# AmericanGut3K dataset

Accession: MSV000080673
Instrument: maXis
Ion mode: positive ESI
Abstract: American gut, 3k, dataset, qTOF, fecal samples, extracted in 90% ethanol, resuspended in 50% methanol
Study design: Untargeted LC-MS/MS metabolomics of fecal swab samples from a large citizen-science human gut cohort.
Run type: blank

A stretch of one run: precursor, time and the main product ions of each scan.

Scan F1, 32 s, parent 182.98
strong (>30%): 97.97 141.96 159.97
medium (5-30%): 102.95 109.98 113.96 115.98 131.97 154.94 173.05 182.97
weak (<5%): 140.95

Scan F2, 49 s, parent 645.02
strong (>30%): 645.02
medium (5-30%): 214.90 299.00 346.92 448.67 451.95 454.69 510.32 534.84 560.12 603.03 628.76 642.51 644.92

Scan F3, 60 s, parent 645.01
strong (>30%): 645.02
medium (5-30%): 255.93 289.94 394.76 423.40 440.27 446.70 496.68 526.83 558.30 583.69 589.81 603.02

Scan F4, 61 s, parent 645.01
strong (>30%): 321.20 343.68 373.86 417.14 456.95 645.01
medium (5-30%): 234.99 368.81 401.70 439.66 473.75 505.09 511.78 561.86

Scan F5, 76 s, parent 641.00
strong (>30%): 328.89 350.96 419.95 466.40 505.36 517.99 536.91 537.36 602.03 618.79 641.00

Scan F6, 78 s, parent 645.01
strong (>30%): 248.94 324.99 342.86 407.60 442.73 445.81 487.92 506.76 539.77 563.02 641.49 644.68 645.02 645.15

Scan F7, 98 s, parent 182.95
strong (>30%): 97.97 113.96 141.96
medium (5-30%): 90.95 115.98 127.01 131.97 143.97 147.01 159.97 161.93 172.94 183.10
weak (<5%): 134.94

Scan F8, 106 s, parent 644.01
strong (>30%): 644.01
medium (5-30%): 233.98 478.00 481.68 489.92 511.58 514.90 518.46 538.43 539.99 561.99 603.02 640.99 641.45

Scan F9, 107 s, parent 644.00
strong (>30%): 644.01
medium (5-30%): 251.92 284.46 290.92 313.83 354.95 412.30 560.81 595.84 602.00 617.92 618.85 624.54 641.00

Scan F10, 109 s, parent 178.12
strong (>30%): 119.05 178.12
medium (5-30%): 105.06 117.06 118.92 119.08 131.00 136.98 158.97 178.05 178.39
weak (<5%): 177.96

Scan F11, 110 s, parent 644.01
strong (>30%): 644.01
medium (5-30%): 168.97 342.99 443.45 451.01 479.14 524.33 540.00 591.08 598.97 602.04 639.80 641.01
weak (<5%): 406.86

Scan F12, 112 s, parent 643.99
strong (>30%): 644.01
medium (5-30%): 228.91 276.86 295.19 327.52 395.97 398.98 440.87 502.89 511.34 569.02 641.01 641.31 643.77

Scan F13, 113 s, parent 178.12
strong (>30%): 119.05 178.12
medium (5-30%): 98.98 132.00 137.02 155.97
weak (<5%): 109.96 117.41 130.96 131.00 135.95 139.04 149.01 168.03

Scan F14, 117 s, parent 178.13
strong (>30%): 178.12
medium (5-30%): 119.06 131.00 133.99 149.01
weak (<5%): 84.96 98.97 102.95 136.93 154.93

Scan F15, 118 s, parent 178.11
strong (>30%): 119.05 178.12
medium (5-30%): 130.96 131.00 135.93 136.93 149.02 153.56 154.94 159.96 178.17
weak (<5%): 119.08

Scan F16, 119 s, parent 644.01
strong (>30%): 644.01
medium (5-30%): 130.93 287.95 327.97 329.53 351.33 368.98 381.78 509.51 531.80 582.80 602.03 641.01 643.91

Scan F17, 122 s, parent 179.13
strong (>30%): 91.05 119.05 137.96 155.97 179.12
medium (5-30%): 107.76 112.94 133.01 140.95 157.94 176.22 178.92 179.00

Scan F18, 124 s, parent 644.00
strong (>30%): 644.01
medium (5-30%): 133.05 227.89 297.42 297.49 397.34 440.89 459.84 523.80 527.41 539.02 562.02 580.82 644.20

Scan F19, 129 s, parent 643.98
strong (>30%): 644.01
medium (5-30%): 223.92 229.92 264.39 269.96 295.08 445.35 484.55 538.05 566.80 601.95 602.02 626.93 637.97

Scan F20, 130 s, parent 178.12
strong (>30%): 178.12
medium (5-30%): 86.98 119.05 131.01 132.00 136.93 148.98 149.01 149.06 150.01 154.93 157.26 167.02 167.93

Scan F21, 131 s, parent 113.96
strong (>30%): 90.95 113.96
medium (5-30%): 100.89 100.94 101.12 104.01 108.96 110.51 114.09

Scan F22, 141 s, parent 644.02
strong (>30%): 644.01
medium (5-30%): 171.46 185.95 206.42 318.49 328.50 507.75 527.35 530.41 549.10 602.02 624.02 641.00 641.50

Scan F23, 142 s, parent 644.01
strong (>30%): 644.01
medium (5-30%): 257.13 292.44 348.51 374.98 378.44 420.97 446.91 474.93 571.10 602.04 641.00 641.49 642.51

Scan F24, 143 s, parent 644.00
strong (>30%): 641.01 644.01
medium (5-30%): 204.05 325.89 327.50 418.73 515.83 517.62 541.67 550.29 602.02 607.83 614.41 641.52

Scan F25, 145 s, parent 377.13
strong (>30%): 377.14
medium (5-30%): 117.99 214.12 236.03 277.11 288.18 290.18 319.14 319.18 335.17 353.34 371.84 375.26 377.01

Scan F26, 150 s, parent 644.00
strong (>30%): 644.02
medium (5-30%): 242.98 297.04 303.18 308.92 359.03 425.15 448.28 595.93 600.53 602.99 639.97 641.01 641.50

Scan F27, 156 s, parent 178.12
strong (>30%): 178.12
medium (5-30%): 76.93 119.05 122.76 131.00 136.93 156.50

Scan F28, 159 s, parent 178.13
strong (>30%): 178.12
medium (5-30%): 98.98 118.95 119.05 121.00 131.01 136.93 150.01 151.00 154.94 155.97 163.00

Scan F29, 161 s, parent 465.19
strong (>30%): 465.19
medium (5-30%): 181.02 248.92 250.86 282.79 298.91 313.82 349.19 349.87 356.85 407.19 416.79 429.49 437.44

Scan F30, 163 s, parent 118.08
strong (>30%): 118.09
medium (5-30%): 118.06

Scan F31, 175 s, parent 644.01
strong (>30%): 644.01
medium (5-30%): 248.98 279.81 308.85 331.95 349.75 453.94 543.02 581.77 581.96 602.01 615.93 641.00 641.52

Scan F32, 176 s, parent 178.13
strong (>30%): 119.05 178.12
medium (5-30%): 131.00 131.08 149.02 153.98 154.06 158.96
weak (<5%): 149.08 152.95 167.02

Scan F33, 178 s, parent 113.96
strong (>30%): 90.95 113.96
medium (5-30%): 100.94 114.09

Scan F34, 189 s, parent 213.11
strong (>30%): 213.11
medium (5-30%): 117.07 128.06 137.10 162.01 181.47 185.02 213.06 213.15
weak (<5%): 149.94

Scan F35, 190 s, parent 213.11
strong (>30%): 213.11
medium (5-30%): 131.93 149.94 163.02 172.54 200.47
weak (<5%): 84.95 203.00

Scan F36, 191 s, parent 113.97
strong (>30%): 90.95 113.96
medium (5-30%): 92.51 101.01 105.06 114.09

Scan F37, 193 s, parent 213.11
strong (>30%): 213.11
medium (5-30%): 81.07 97.99 117.07 125.96 125.99 130.08 131.93 149.94 156.97 160.06 163.05 168.95 213.22

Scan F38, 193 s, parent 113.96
strong (>30%): 113.96
medium (5-30%): 90.95 99.95 100.94 113.94 114.09

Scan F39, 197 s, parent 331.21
strong (>30%): 331.21
medium (5-30%): 121.01 153.00 161.05 179.89 189.12 200.12 245.01 247.08 263.03 267.05 295.97 306.57 309.44

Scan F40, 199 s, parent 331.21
strong (>30%): 331.21
medium (5-30%): 329.20
weak (<5%): 80.95 141.87 158.08 237.01 251.11 253.90 256.04 259.88 296.98 310.69 331.12 331.51

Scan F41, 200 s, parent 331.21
strong (>30%): 331.21
medium (5-30%): 329.19
weak (<5%): 112.13 117.07 120.95 161.98 165.09 203.09 207.79 275.11 284.44 329.07 329.50 331.26

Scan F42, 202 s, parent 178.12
strong (>30%): 178.12
medium (5-30%): 119.05 119.47 131.00 136.93 137.01 141.49 155.97 178.10
weak (<5%): 165.06

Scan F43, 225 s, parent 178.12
strong (>30%): 178.12
medium (5-30%): 116.98 119.05 131.00 136.93 172.95 177.98 178.09

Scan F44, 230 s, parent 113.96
strong (>30%): 90.95 113.96
medium (5-30%): 81.21 100.94

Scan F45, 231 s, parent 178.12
strong (>30%): 178.12
medium (5-30%): 91.05 119.05 154.94
weak (<5%): 153.97

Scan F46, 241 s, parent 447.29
strong (>30%): 447.30
medium (5-30%): 80.94 113.99 199.04 200.97 203.87 277.10 303.64 345.15 347.12 401.24 411.96 413.16 445.28

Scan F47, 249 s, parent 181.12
strong (>30%): 181.12
medium (5-30%): 81.03 113.96 121.06 134.99 139.96 140.95 141.96 145.10 152.48 153.96 158.02 166.99 176.97

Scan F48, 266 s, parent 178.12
strong (>30%): 178.12
medium (5-30%): 91.05 119.05 136.93 160.83
weak (<5%): 177.96

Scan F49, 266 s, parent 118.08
strong (>30%): 118.08
medium (5-30%): 90.09
weak (<5%): 76.93

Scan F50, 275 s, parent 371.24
strong (>30%): 348.51 371.24
medium (5-30%): 191.18 207.14 223.12 273.03 288.49 318.50 338.50 341.50 347.50 355.50 357.51 369.14

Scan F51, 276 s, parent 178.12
strong (>30%): 178.12
medium (5-30%): 98.98 115.97 119.05 128.06 154.99

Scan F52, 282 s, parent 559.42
strong (>30%): 115.96 175.13 297.88 541.39
medium (5-30%): 99.98 190.91 270.95 274.98 284.81 309.22 419.04 534.01 543.38 559.15

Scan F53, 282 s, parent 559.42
strong (>30%): 115.96 162.92 175.13 218.07 232.97 291.22 339.73 434.90 437.25 541.40 542.40 559.44
medium (5-30%): 117.08 260.15

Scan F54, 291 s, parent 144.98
strong (>30%): 121.96 131.96 144.98
medium (5-30%): 117.98 122.02 145.06
weak (<5%): 97.99 122.97 123.96 132.97

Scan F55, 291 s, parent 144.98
strong (>30%): 121.97 131.96
medium (5-30%): 122.02 122.96 144.98
weak (<5%): 104.01

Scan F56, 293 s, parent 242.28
strong (>30%): 242.28
medium (5-30%): 80.95 144.05 158.98 161.01 193.10 194.94 197.40 242.50

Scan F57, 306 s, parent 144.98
strong (>30%): 121.96 131.96
medium (5-30%): 117.07 123.96 144.98
weak (<5%): 142.97 144.96

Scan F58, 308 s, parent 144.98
strong (>30%): 121.96 131.96
medium (5-30%): 100.07 104.04 121.92 123.96 124.02 144.98 145.04

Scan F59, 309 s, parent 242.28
strong (>30%): 242.28
medium (5-30%): 76.92 155.99 207.96 219.03 242.15 242.32

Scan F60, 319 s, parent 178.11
strong (>30%): 178.12
medium (5-30%): 91.05 119.05 131.00 149.01 160.93

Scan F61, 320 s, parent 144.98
strong (>30%): 121.96 131.96
medium (5-30%): 104.00 144.98
weak (<5%): 122.02 122.96

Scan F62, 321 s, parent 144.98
strong (>30%): 121.96
medium (5-30%): 131.96 144.98
weak (<5%): 98.98 117.06 122.02 122.97

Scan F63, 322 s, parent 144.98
strong (>30%): 121.96 131.96 144.98
weak (<5%): 83.12 103.95 121.83 123.96 132.97 133.96 145.10

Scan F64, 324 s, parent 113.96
strong (>30%): 113.96
medium (5-30%): 89.95 90.94 94.50 96.08 100.94 108.96 110.51
weak (<5%): 103.51

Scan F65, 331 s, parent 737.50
strong (>30%): 737.50
medium (5-30%): 311.03 314.96
weak (<5%): 169.02 212.99 235.18 237.10 277.18 392.64 515.03 628.01 672.95 688.80 710.58

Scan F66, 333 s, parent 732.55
strong (>30%): 115.07 233.18 715.52 732.56
medium (5-30%): 117.09 175.14 272.15 277.11 285.12 333.03 374.16 712.06 715.56 732.50

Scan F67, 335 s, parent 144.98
strong (>30%): 121.96 131.96 144.98
medium (5-30%): 122.97 133.96
weak (<5%): 123.96

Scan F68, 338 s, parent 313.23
strong (>30%): 313.23
medium (5-30%): 110.10 125.03 151.95 166.94 167.14 179.14 187.11 212.10 267.22 293.10 299.80
weak (<5%): 292.07 295.22

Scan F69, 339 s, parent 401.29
strong (>30%): 401.29
medium (5-30%): 74.93 95.08 113.96 125.02 179.09 203.05 235.00 257.14 298.11 377.01 381.00 399.27 401.23

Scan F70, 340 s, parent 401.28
strong (>30%): 401.29
medium (5-30%): 77.00 115.95 158.03 186.02 219.98 311.96 312.94 336.98 366.99 368.15 377.00 381.52 399.27

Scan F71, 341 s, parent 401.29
strong (>30%): 401.28
medium (5-30%): 115.96 133.97 143.22 196.59 247.93 249.07 288.99 304.98 323.24 337.49 344.03 376.79 377.00

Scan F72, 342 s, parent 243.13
strong (>30%): 243.13 243.29
medium (5-30%): 168.03 171.12 176.00 225.10 228.16 243.08

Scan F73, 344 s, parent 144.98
strong (>30%): 121.96
medium (5-30%): 114.02 131.96 144.98
weak (<5%): 85.04 91.05 121.94

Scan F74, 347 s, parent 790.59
strong (>30%): 117.09 203.16 249.60 300.92 327.07 655.22 774.59 790.59
medium (5-30%): 173.08 223.02 225.02 341.86 722.06 789.03

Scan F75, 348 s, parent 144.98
strong (>30%): 121.96 131.96
medium (5-30%): 144.98
weak (<5%): 116.99 132.96

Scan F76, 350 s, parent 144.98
strong (>30%): 121.96 131.96 144.98
weak (<5%): 122.08 132.96 133.96

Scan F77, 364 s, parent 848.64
strong (>30%): 408.31 848.64
medium (5-30%): 165.02 175.14 196.96 198.12 233.17 282.87 375.89 423.22 533.08 580.75 780.00 781.01

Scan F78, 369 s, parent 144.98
strong (>30%): 121.96
medium (5-30%): 123.97 128.11 131.96 144.98
weak (<5%): 118.07 122.97 132.96 135.97

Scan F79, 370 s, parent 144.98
strong (>30%): 121.96 131.96
medium (5-30%): 144.98
weak (<5%): 103.95

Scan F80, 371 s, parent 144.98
strong (>30%): 121.96 131.96 144.98
medium (5-30%): 116.97
weak (<5%): 90.95 117.07 122.05

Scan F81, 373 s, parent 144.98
strong (>30%): 121.96 131.96
medium (5-30%): 110.14 144.98
weak (<5%): 90.94 109.97 118.06 122.97 123.96

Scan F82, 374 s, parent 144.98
strong (>30%): 121.96 131.96
medium (5-30%): 103.96 144.98
weak (<5%): 98.09 112.08 119.00 122.96 123.96

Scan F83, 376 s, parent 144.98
strong (>30%): 121.96 131.96 144.98
medium (5-30%): 88.11 114.86 115.98 123.96 131.93
weak (<5%): 122.02

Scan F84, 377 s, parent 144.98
strong (>30%): 121.96 131.96 144.98
medium (5-30%): 123.96
weak (<5%): 124.01 145.13

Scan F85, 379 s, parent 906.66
strong (>30%): 117.09 283.26 410.08 518.91 547.00 906.66
medium (5-30%): 142.94 336.98 504.29 640.47 652.12 676.78 729.97 890.66

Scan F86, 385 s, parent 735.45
strong (>30%): 735.45
medium (5-30%): 90.33 112.11 144.98 158.59 198.08 261.08 309.09 631.41 689.43 690.47 731.48 731.52 732.33

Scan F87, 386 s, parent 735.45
strong (>30%): 735.45
medium (5-30%): 87.04 146.99 157.11 370.18 375.25 389.13 430.23 591.54 667.36 689.45 717.56 732.02 735.37

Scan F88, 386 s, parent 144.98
strong (>30%): 121.96 131.96
medium (5-30%): 116.97 144.98
weak (<5%): 86.10 96.03 122.07 127.97 132.96 133.96

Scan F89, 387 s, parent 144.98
strong (>30%): 121.96 131.96 144.98
weak (<5%): 122.97 123.96 125.96 133.96

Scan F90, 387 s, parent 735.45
strong (>30%): 735.45
medium (5-30%): 89.06 164.92 243.64 335.22 338.22 365.10 436.96 514.86 591.54 628.05 647.39 689.44 735.31

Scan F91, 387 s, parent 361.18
strong (>30%): 361.18
medium (5-30%): 83.08 124.01 143.02 171.13 177.11 181.04 314.80 315.00 339.23 339.80 345.27 361.13
weak (<5%): 230.95
